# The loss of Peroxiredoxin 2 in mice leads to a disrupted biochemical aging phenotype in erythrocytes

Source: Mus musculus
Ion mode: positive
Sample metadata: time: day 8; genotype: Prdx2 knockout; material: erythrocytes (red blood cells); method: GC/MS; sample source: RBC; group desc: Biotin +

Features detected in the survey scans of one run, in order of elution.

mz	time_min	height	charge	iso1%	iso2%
148.1	17.55	1.6e5	-	-	-
220.8	17.56	1.3e5	-	-	-
72.3	17.56	1.5e5	-	-	-
328.0	17.56	7.2e4	-	-	-
129.2	17.57	7.5e4	-	-	-
131.0	17.57	7.2e4	-	-	-
204.1	17.57	6.2e4	-	-	-
134.0	17.58	6.1e4	-	-	-
311.1	17.59	6.9e4	-	-	-
205.0	17.59	1.3e5	-	-	-
416.2	17.59	6.6e4	-	-	-
326.2	17.60	7.7e4	-	-	-
295.1	17.60	7.6e4	-	-	-
66.0	17.60	5.9e4	-	-	-
357.2	17.60	5.8e4	-	-	-
431.2	17.60	7.7e4	-	-	-
221.0	17.61	1.6e5	-	-	-
97.0	17.61	1.0e5	-	-	-
179.1	17.61	8.4e4	-	-	-
78.2	17.61	6.7e4	-	-	-
251.0	17.61	6.4e4	-	-	-
355.1	17.62	1.8e5	-	-	-
95.3	17.62	6.9e4	-	-	-
71.3	17.62	7.6e4	-	-	-
148.9	17.62	7.5e4	-	-	-
279.5	17.62	6.3e4	-	-	-
249.1	17.63	7.8e4	-	-	-
324.6	17.63	6.8e4	-	-	-
269.1	17.63	8.4e4	-	-	-
265.5	17.63	5.8e4	-	-	-
59.1	17.63	1.1e5	-	-	-
356.1	17.63	7.4e4	-	-	-
202.9	17.64	5.8e4	-	-	-
146.7	17.64	2.4e5	-	-	-
219.1	17.64	8.2e4	-	-	-
385.3	17.65	6.1e4	-	-	-
326.0	17.65	7.3e4	-	-	-
295.2	17.66	9.1e4	-	-	-
134.1	17.66	6.5e4	-	-	-
96.9	17.67	9.5e4	-	-	-
131.0	17.67	6.1e4	-	-	-
146.2	17.67	1.1e5	-	-	-
253.1	17.67	6.3e4	-	-	-
328.9	17.67	5.7e4	-	-	-
340.5	17.68	1.0e5	-	-	-
279.5	17.68	8.8e4	-	-	-
95.2	17.68	6.8e4	-	-	-
324.6	17.68	6.3e4	-	-	-
223.2	17.68	9.1e4	1	23	-
328.1	17.68	7.8e4	-	-	-
430.1	17.68	6.6e4	-	-	-
339.5	17.68	5.9e4	-	-	-
203.9	17.68	7.9e4	-	-	-
401.2	17.68	6.2e4	-	-	-
202.8	17.68	6.0e4	-	-	-
327.1	17.69	1.6e5	-	-	-
204.9	17.69	1.1e5	-	-	-
205.7	17.69	2.0e5	-	-	-
210.1	17.69	7.5e4	-	-	-
415.1	17.70	9.3e4	-	-	-
76.9	17.70	8.4e4	-	-	-
194.3	17.70	6.4e4	-	-	-
115.0	17.70	6.3e4	-	-	-
117.1	17.70	6.1e4	-	-	-
190.6	17.70	2.1e5	-	-	-
221.3	17.71	1.5e5	-	-	-
326.6	17.72	1.0e5	-	-	-
325.0	17.72	1.7e5	-	-	-
119.3	17.72	6.3e4	-	-	-
81.1	17.72	6.1e4	-	-	-
77.3	17.72	5.9e4	-	-	-
340.4	17.73	1.1e5	-	-	-
190.2	17.73	9.2e4	-	-	-
192.1	17.73	1.3e5	-	-	-
268.2	17.73	8.6e4	-	-	-
179.2	17.73	6.9e4	-	-	-
204.7	17.73	1.1e5	-	-	-
87.1	17.73	8.0e4	-	-	-
97.1	17.73	6.7e4	-	-	-
103.0	17.73	5.8e4	-	-	-
115.0	17.74	6.3e4	-	-	-
266.4	17.74	5.8e4	-	-	-
95.2	17.74	7.0e4	-	-	-
248.7	17.75	5.8e4	-	-	-
149.1	17.75	1.2e5	-	-	-
280.2	17.75	1.1e5	-	-	-
401.1	17.75	6.5e4	-	-	-
135.1	17.76	1.1e5	-	-	-
71.3	17.77	6.3e4	-	-	-
285.3	17.77	6.8e4	-	-	-
132.7	17.78	2.0e5	-	-	-
428.9	17.78	1.3e5	-	-	-
251.1	17.79	6.9e4	-	-	-
205.4	17.79	1.2e5	-	-	-
72.0	17.79	1.0e5	-	-	-
328.1	17.80	9.8e4	-	-	-
253.3	17.80	7.1e4	-	-	-
131.1	17.80	6.1e4	-	-	-
280.5	17.80	2.5e5	-	-	-
203.5	17.80	9.0e4	-	-	-
266.0	17.80	8.9e4	-	-	-
204.4	17.80	9.1e4	-	-	-
430.1	17.80	7.3e4	-	-	-
194.1	17.80	6.8e4	-	-	-
344.2	17.81	5.9e4	1	28	-
96.8	17.81	9.5e4	-	-	-
132.0	17.81	6.5e4	-	-	-
327.1	17.82	1.9e5	-	-	-
356.1	17.82	9.4e4	-	-	-
121.1	17.82	5.9e4	-	-	-
219.2	17.82	9.0e4	-	-	-
222.2	17.82	8.0e4	-	-	-
279.5	17.82	7.5e4	-	-	-
95.3	17.82	6.7e4	-	-	-
190.3	17.83	9.0e4	-	-	-
431.1	17.83	8.1e4	-	-	-
415.2	17.83	6.4e4	-	-	-
340.4	17.83	9.5e4	-	-	-
133.1	17.83	2.2e5	-	-	-
146.2	17.83	1.1e5	-	-	-
210.1	17.83	6.8e4	-	-	-
78.1	17.83	6.7e4	-	-	-
197.2	17.83	5.7e4	-	-	-
205.8	17.84	1.7e5	-	-	-
503.3	17.84	6.4e4	-	-	-
145.0	17.84	5.8e4	-	-	-
117.1	17.85	6.6e4	-	-	-
399.0	17.85	9.4e4	-	-	-
125.0	17.85	6.1e4	-	-	-
77.1	17.85	6.0e4	-	-	-
295.0	17.86	9.4e4	1	15	-
133.9	17.86	7.7e4	-	-	-
203.3	17.87	7.1e4	-	-	-
134.3	17.87	6.2e4	-	-	-
205.2	17.87	1.7e5	-	-	-
95.3	17.87	5.9e4	-	-	-
203.9	17.88	7.8e4	-	-	-
162.9	17.88	6.2e4	-	-	-
175.8	17.89	6.6e4	-	-	-
57.1	17.89	5.9e4	-	-	-
265.0	17.89	1.3e5	-	-	-
251.1	17.89	7.4e4	-	-	-
249.1	17.90	8.8e4	-	-	-
97.2	17.90	7.4e4	-	-	-
280.5	17.90	1.8e5	-	-	-
268.1	17.91	6.7e4	-	-	-
415.2	17.91	6.6e4	-	-	-
313.1	17.91	5.8e4	-	-	-
78.2	17.92	7.3e4	-	-	-
268.5	17.92	6.0e4	-	-	-
205.9	17.92	1.8e5	-	-	-
357.2	17.92	7.8e4	-	-	-
266.3	17.92	7.7e4	-	-	-
193.9	17.92	6.9e4	-	-	-
149.1	17.93	1.0e5	-	-	-
95.5	17.93	8.2e4	-	-	-
177.0	17.93	1.0e5	-	-	-
205.3	17.94	2.0e5	-	-	-
428.9	17.94	9.2e4	-	-	-
204.4	17.94	5.9e4	-	-	-
278.8	17.95	8.1e4	-	-	-
266.0	17.95	7.0e4	-	-	-
59.0	17.95	8.5e4	-	-	-
194.1	17.96	8.3e4	-	-	-
280.5	17.97	1.8e5	-	-	-
146.5	17.97	1.6e5	-	-	-
71.4	17.97	7.4e4	-	-	-
203.6	17.97	7.2e4	-	-	-
105.0	17.97	7.3e4	-	-	-
120.9	17.97	6.3e4	-	-	-
328.1	17.98	8.4e4	-	-	-
115.0	17.98	7.6e4	-	-	-
78.1	17.98	7.0e4	-	-	-
132.7	17.99	1.4e5	-	-	-
401.2	18.00	6.7e4	-	-	-
69.1	18.00	6.4e4	-	-	-
279.3	18.00	6.6e4	-	-	-
204.7	18.00	9.1e4	-	-	-
338.9	18.01	6.1e4	-	-	-
103.0	18.01	7.4e4	-	-	-
